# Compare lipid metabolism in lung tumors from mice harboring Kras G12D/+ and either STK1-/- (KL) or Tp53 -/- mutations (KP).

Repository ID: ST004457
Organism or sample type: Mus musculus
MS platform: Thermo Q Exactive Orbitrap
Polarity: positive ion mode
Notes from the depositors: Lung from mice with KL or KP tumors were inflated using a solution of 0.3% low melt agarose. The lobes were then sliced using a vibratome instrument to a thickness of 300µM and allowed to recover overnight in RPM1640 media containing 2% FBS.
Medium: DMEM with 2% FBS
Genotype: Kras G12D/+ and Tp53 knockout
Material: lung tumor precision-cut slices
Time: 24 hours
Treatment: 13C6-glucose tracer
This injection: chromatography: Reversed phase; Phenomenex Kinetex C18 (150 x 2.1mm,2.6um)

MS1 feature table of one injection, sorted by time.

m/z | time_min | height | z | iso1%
920.828 | 15.87 | 7.8e5 | - | -
910.846 | 15.87 | 7.6e5 | - | -
837.733 | 15.87 | 7.1e5 | 1 | 67
862.785 | 15.88 | 9.7e5 | 1 | 61
819.780 | 15.88 | 9.0e5 | - | -
878.779 | 15.89 | 3.7e6 | - | -
886.787 | 15.89 | 1.8e6 | - | -
771.717 | 15.89 | 6.6e5 | 1 | 66
870.703 | 15.90 | 3.2e6 | - | -
890.792 | 15.90 | 2.0e6 | 1 | 63
856.737 | 15.90 | 1.5e6 | - | -
966.693 | 15.91 | 1.2e6 | 1 | 64
1681.514 | 15.92 | 1.9e6 | 1 | 37
758.569 | 15.92 | 1.4e6 | 1 | 55
813.685 | 15.92 | 1.4e6 | 1 | 60
824.655 | 15.92 | 9.2e5 | - | -
785.580 | 15.92 | 6.5e5 | - | -
761.580 | 15.92 | 6.3e5 | - | -
1684.463 | 15.93 | 1.5e6 | 1 | 122
552.507 | 15.93 | 1.5e6 | - | -
860.770 | 15.93 | 1.0e6 | - | -
869.795 | 15.93 | 7.0e5 | - | -
888.828 | 15.94 | 1.9e6 | - | -
947.709 | 15.94 | 3.4e6 | 1 | 76
892.798 | 15.94 | 7.6e5 | - | -
1679.507 | 15.95 | 2.3e6 | 1 | 142
975.775 | 15.95 | 6.7e5 | 1 | 59
950.720 | 15.96 | 4.9e6 | 1 | 61
820.784 | 15.96 | 7.2e5 | - | -
981.847 | 15.97 | 6.6e5 | - | -
911.848 | 15.97 | 6.0e5 | - | -
887.825 | 15.98 | 5.2e6 | - | -
810.755 | 15.98 | 1.7e6 | - | -
913.855 | 15.99 | 6.3e5 | - | -
875.702 | 16.00 | 1.2e6 | - | -
908.838 | 16.00 | 2.9e6 | - | -
720.651 | 16.00 | 9.7e5 | - | -
1032.802 | 16.00 | 6.3e5 | 1 | 87
877.769 | 16.01 | 3.2e6 | - | -
890.672 | 16.01 | 8.6e5 | - | -
873.694 | 16.02 | 4.9e6 | - | -
892.679 | 16.02 | 1.8e6 | - | -
547.472 | 16.02 | 7.1e5 | 1 | 45
879.778 | 16.03 | 3.3e6 | 1 | 66
901.760 | 16.03 | 8.4e5 | - | -
930.782 | 16.04 | 3.3e6 | - | -
889.668 | 16.04 | 1.3e6 | - | -
1499.994 | 16.04 | 9.8e5 | 1 | 94
811.758 | 16.04 | 8.8e5 | - | -
836.771 | 16.04 | 8.5e5 | - | -
1478.012 | 16.05 | 1.6e6 | 1 | 90
878.711 | 16.05 | 1.4e6 | - | -
1025.898 | 16.05 | 7.0e5 | - | -
1419.008 | 16.05 | 6.4e5 | - | -
666.676 | 16.06 | 2.8e6 | 1 | 40
563.540 | 16.06 | 2.2e6 | 1 | 49
876.766 | 16.06 | 2.2e6 | - | -
981.870 | 16.06 | 1.5e6 | - | -
893.682 | 16.06 | 1.2e6 | - | -
628.538 | 16.06 | 6.1e5 | - | -
833.734 | 16.07 | 3.8e6 | 1 | 63
874.698 | 16.07 | 3.4e6 | - | -
537.524 | 16.07 | 2.2e6 | - | -
979.843 | 16.07 | 2.1e6 | - | -
958.822 | 16.07 | 2.0e6 | - | -
838.814 | 16.07 | 1.8e6 | - | -
1495.038 | 16.07 | 1.7e6 | 1 | 100
824.682 | 16.07 | 8.1e5 | - | -
671.504 | 16.07 | 7.2e5 | - | -
934.821 | 16.07 | 6.1e5 | 1 | 68
933.731 | 16.07 | 1.4e6 | 1 | 62
627.535 | 16.08 | 1.3e6 | - | -
957.765 | 16.08 | 8.5e5 | 1 | 64
959.826 | 16.09 | 1.1e6 | - | -
538.528 | 16.09 | 9.0e5 | - | -
837.811 | 16.10 | 5.2e6 | - | -
744.593 | 16.11 | 4.0e6 | 1 | 53
727.566 | 16.11 | 2.9e6 | 1 | 58
830.724 | 16.11 | 2.9e6 | 1 | 64
980.867 | 16.11 | 2.0e6 | - | -
909.841 | 16.11 | 1.7e6 | - | -
699.596 | 16.11 | 1.6e6 | 1 | 47
891.777 | 16.11 | 1.1e6 | - | -
915.861 | 16.11 | 8.8e5 | 1 | 86
933.763 | 16.11 | 8.0e5 | - | -
910.785 | 16.12 | 2.6e6 | 1 | 60
995.331 | 16.12 | 6.6e5 | 1 | 85
914.856 | 16.12 | 6.6e5 | - | -
877.806 | 16.14 | 5.9e5 | - | -
994.330 | 16.14 | 7.3e5 | - | -
617.527 | 16.14 | 6.7e5 | - | -
936.802 | 16.15 | 8.4e5 | - | -
832.731 | 16.15 | 6.2e5 | - | -
625.519 | 16.17 | 7.7e5 | - | -
701.661 | 16.18 | 1.6e6 | - | -
970.734 | 16.18 | 5.8e5 | - | -
1002.742 | 16.20 | 2.7e6 | - | -
642.655 | 16.20 | 6.7e5 | - | -
1051.914 | 16.21 | 3.9e6 | - | -
700.658 | 16.21 | 3.4e6 | - | -
